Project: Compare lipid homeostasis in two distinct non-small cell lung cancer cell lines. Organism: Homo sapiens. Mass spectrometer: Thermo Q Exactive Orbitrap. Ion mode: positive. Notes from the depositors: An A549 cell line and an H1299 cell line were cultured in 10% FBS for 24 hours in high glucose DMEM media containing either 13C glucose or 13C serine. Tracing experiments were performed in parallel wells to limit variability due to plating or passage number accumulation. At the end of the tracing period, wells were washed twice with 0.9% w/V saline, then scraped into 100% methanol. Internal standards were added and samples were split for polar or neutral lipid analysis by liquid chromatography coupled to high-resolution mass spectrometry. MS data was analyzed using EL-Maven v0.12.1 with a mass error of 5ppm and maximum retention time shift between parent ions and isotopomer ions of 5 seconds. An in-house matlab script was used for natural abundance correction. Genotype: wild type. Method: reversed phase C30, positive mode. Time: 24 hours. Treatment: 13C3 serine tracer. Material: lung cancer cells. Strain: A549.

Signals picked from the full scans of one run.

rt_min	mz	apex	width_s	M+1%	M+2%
23.81	929.759	3.1e5	5	72	-
23.81	401.324	2.1e5	62	-	-
23.81	697.587	1.8e5	14	-	-
23.84	1014.915	3.3e5	9	-	-
23.84	931.769	2.7e5	6	-	-
23.84	1122.896	2.0e5	11	-	-
23.84	942.848	2.0e5	6	-	-
23.84	312.253	2.0e5	68	-	-
23.87	1092.870	6.7e5	9	-	-
23.87	1050.875	4.9e5	33	-	-
23.87	1095.872	2.8e5	12	-	-
23.87	773.731	1.8e5	8	-	-
23.87	433.343	1.7e5	7	-	-
23.91	838.782	6.8e5	10	57	-
23.91	1094.869	5.9e5	10	-	-
23.91	1012.865	4.6e5	4	-	-
23.91	1093.873	4.2e5	14	-	-
23.91	1075.883	3.8e5	29	-	-
23.91	1010.851	3.4e5	9	-	-
23.91	1051.880	3.3e5	30	75	-
23.91	788.722	3.0e5	9	-	-
23.91	777.719	2.9e5	3	-	-
23.91	1096.872	2.6e5	5	-	-
23.91	421.322	2.0e5	35	-	-
23.91	1040.970	2.0e5	10	-	-
23.91	776.686	1.9e5	9	-	-
23.91	674.505	1.8e5	11	-	-
23.91	433.278	1.7e5	11	-	-
23.93	811.638	6.9e5	10	-	-
23.93	945.807	5.8e5	7	-	-
23.93	786.708	2.2e5	14	-	-
23.93	440.358	1.8e5	14	-	-
23.94	813.592	3.7e5	10	71	-
23.97	1013.870	2.8e5	6	-	-
23.97	577.949	1.9e5	18	-	-
23.99	984.840	5.9e5	6	59	60
23.99	838.669	5.8e5	9	46	-
23.99	622.632	2.4e5	33	-	-
23.99	812.642	2.3e5	7	-	-
23.99	1101.899	2.3e5	20	-	-
23.99	1000.871	2.2e5	9	-	-
23.99	881.659	2.0e5	32	-	-
23.99	782.696	1.8e5	7	-	-
24.00	958.821	4.5e5	13	-	-
24.00	912.778	3.0e5	8	-	-
24.00	443.183	1.9e5	12	-	-
24.01	914.818	4.3e5	7	57	-
24.01	942.848	3.7e5	8	-	-
24.01	913.780	3.5e5	4	-	-
24.01	938.793	3.2e5	10	50	-
24.01	1011.854	3.0e5	27	-	-
24.01	773.692	2.7e5	3	-	-
24.01	960.821	2.6e5	11	-	-
24.01	367.336	2.4e5	31	-	-
24.03	801.726	3.5e5	8	-	-
24.03	519.405	2.4e5	15	-	-
24.04	732.546	2.0e5	25	-	-
24.04	1102.906	1.8e5	12	-	-
24.06	799.739	2.3e5	52	-	-
24.06	941.854	2.2e5	49	-	-
24.06	603.534	2.0e5	6	-	-
24.06	664.511	1.9e5	11	-	-
24.07	959.824	4.0e5	9	-	-
24.07	1076.890	3.5e5	27	-	-
24.07	907.773	3.2e5	6	-	-
24.07	763.703	2.2e5	9	-	-
24.07	943.852	1.9e5	6	-	-
24.09	1049.868	4.4e5	30	-	-
24.09	1004.863	3.2e5	19	-	-
24.09	1014.913	2.6e5	15	-	-
24.09	1057.967	1.9e5	19	-	-
24.09	356.227	1.8e5	39	-	-
24.09	851.619	1.8e5	6	-	-
24.09	490.886	1.7e5	8	-	-
24.10	389.382	2.0e5	20	-	-
24.10	684.541	1.9e5	8	-	-
24.10	798.690	1.9e5	11	-	-
24.11	1007.874	3.8e5	16	-	-
24.11	897.730	2.9e5	7	61	-
24.11	273.097	2.1e5	26	-	-
24.11	651.641	1.9e5	10	-	-
24.13	1015.920	3.4e5	32	-	-
24.13	577.447	2.5e5	26	-	-
24.13	757.699	1.9e5	9	-	-
24.13	789.724	1.8e5	12	-	-
24.14	710.517	2.4e5	28	-	-
24.14	1000.787	2.1e5	8	-	-
24.14	705.662	1.9e5	9	-	-
24.17	577.518	6.0e5	10	52	-
24.19	628.603	3.9e5	8	-	-
24.19	883.795	2.3e5	4	-	-
24.19	695.694	2.2e5	9	-	-
24.20	974.771	8.2e5	8	74	84
24.20	871.715	3.9e5	7	86	-
24.20	630.609	3.5e5	5	-	-
24.20	709.611	2.9e5	10	-	-
24.20	910.821	2.2e5	6	72	-
24.21	551.503	6.9e5	8	47	-
24.21	1002.796	3.2e5	8	-	-
24.21	279.159	2.0e5	19	-	-
24.21	674.591	2.0e5	35	-	-
24.21	1001.787	1.8e5	7	-	-
24.23	1052.898	6.5e5	10	-	-
24.23	421.322	2.3e5	10	-	-
24.23	400.254	2.1e5	25	-	-
24.24	829.725	9.3e5	7	65	-
24.24	789.590	3.2e5	5	77	-
24.24	798.690	2.3e5	19	-	-
24.24	609.593	2.0e5	26	-	-
24.26	926.817	9.1e5	7	-	-
24.27	1053.899	3.5e5	9	-	-
24.28	1004.808	5.1e5	12	-	-
24.33	1003.806	6.4e5	11	-	-
24.33	492.332	2.3e5	26	-	-
24.34	876.685	5.7e5	20	23	-
24.34	679.669	2.5e5	16	-	-
24.34	757.699	1.8e5	7	-	-
24.36	726.688	8.1e5	7	-	-
24.36	811.703	7.0e5	3	-	-
24.36	916.833	6.1e5	10	64	-
24.36	965.865	5.9e5	4	-	-
24.36	740.703	5.6e5	24	-	-
24.36	795.708	5.4e5	4	-	-
24.36	897.655	4.9e5	12	-	-
24.36	1029.884	4.7e5	8	47	-
24.36	791.735	4.7e5	4	-	-
24.36	614.484	4.5e5	8	-	-
24.36	556.442	4.4e5	4	-	-
24.36	1100.896	3.7e5	43	80	-
24.36	1056.964	3.6e5	37	-	-
24.36	1005.807	3.2e5	10	-	-
24.36	1020.779	3.1e5	10	-	-
24.36	851.622	3.0e5	7	-	-
24.36	492.404	3.0e5	3	-	-
24.36	709.612	2.8e5	10	-	-
24.36	1014.874	2.8e5	4	-	-
24.36	1054.899	2.5e5	15	-	-
24.36	622.632	2.5e5	22	-	-
24.36	1013.868	2.5e5	12	-	-
24.36	643.605	2.4e5	47	-	-
24.36	466.379	2.3e5	37	-	-
24.36	763.704	2.2e5	15	-	-
24.36	743.720	2.2e5	32	-	-
24.36	509.475	2.2e5	12	-	-
24.36	1247.165	2.1e5	13	-	-
24.36	1012.864	2.1e5	14	-	-
24.36	606.970	2.1e5	9	-	-
24.36	433.278	1.9e5	17	-	-
24.37	977.792	9.0e5	9	59	49
24.37	1040.893	2.3e5	9	-	-
24.37	680.579	2.2e5	8	-	-
24.37	786.708	1.8e5	26	-	-
24.40	944.862	3.2e5	19	91	-
24.40	905.697	2.0e5	8	-	-
24.41	724.728	2.5e5	16	-	-
24.41	817.721	2.1e5	11	-	-
24.41	1026.953	1.9e5	16	-	-
24.43	810.653	7.0e5	13	69	53
24.43	719.574	4.6e5	6	69	-
24.43	1007.877	3.3e5	26	-	-
24.43	742.649	2.9e5	4	-	-
24.44	919.849	4.8e5	9	-	-
24.44	616.462	2.3e5	68	-	-
24.46	1009.898	2.0e5	8	-	-
24.46	789.613	1.9e5	5	-	-
24.47	978.848	5.0e5	9	93	-
24.47	651.640	2.3e5	22	-	-
24.48	982.871	8.8e5	11	-	-
24.48	710.516	2.3e5	9	-	-
24.48	864.700	2.3e5	5	-	-
24.48	884.806	1.9e5	8	-	-
24.50	720.625	2.1e5	14	-	-
24.50	943.853	1.8e5	14	-	-
24.51	836.668	5.7e5	11	63	-
24.51	418.258	2.1e5	30	-	-
24.53	956.861	8.5e5	9	72	25
24.53	952.833	8.0e5	7	64	-
24.53	695.643	3.1e5	29	-	-
24.53	851.620	2.4e5	14	-	-
24.53	815.736	2.3e5	11	-	-
24.53	740.728	2.2e5	13	-	-
24.53	427.209	2.2e5	33	-	-
24.53	869.758	2.0e5	8	-	-
24.53	773.693	1.7e5	18	-	-
24.55	1532.392	5.5e5	8	130	56
24.55	1006.864	4.7e5	9	-	-
24.55	367.336	4.0e5	7	-	-
24.55	519.405	3.3e5	28	55	-
24.55	942.849	3.1e5	12	-	-
24.55	1120.902	1.9e5	11	-	-
24.55	1578.449	1.9e5	4	-	-
24.57	565.083	8.6e5	5	-	-
24.57	449.294	8.4e5	81	-	-
24.57	727.714	7.3e5	37	-	-
24.57	739.573	7.2e5	12	58	43
24.57	1014.916	4.1e5	6	-	-
24.57	382.316	3.9e5	54	-	-
24.57	526.316	3.6e5	41	-	-
24.57	434.275	3.5e5	14	-	-
24.57	684.542	3.3e5	9	-	-
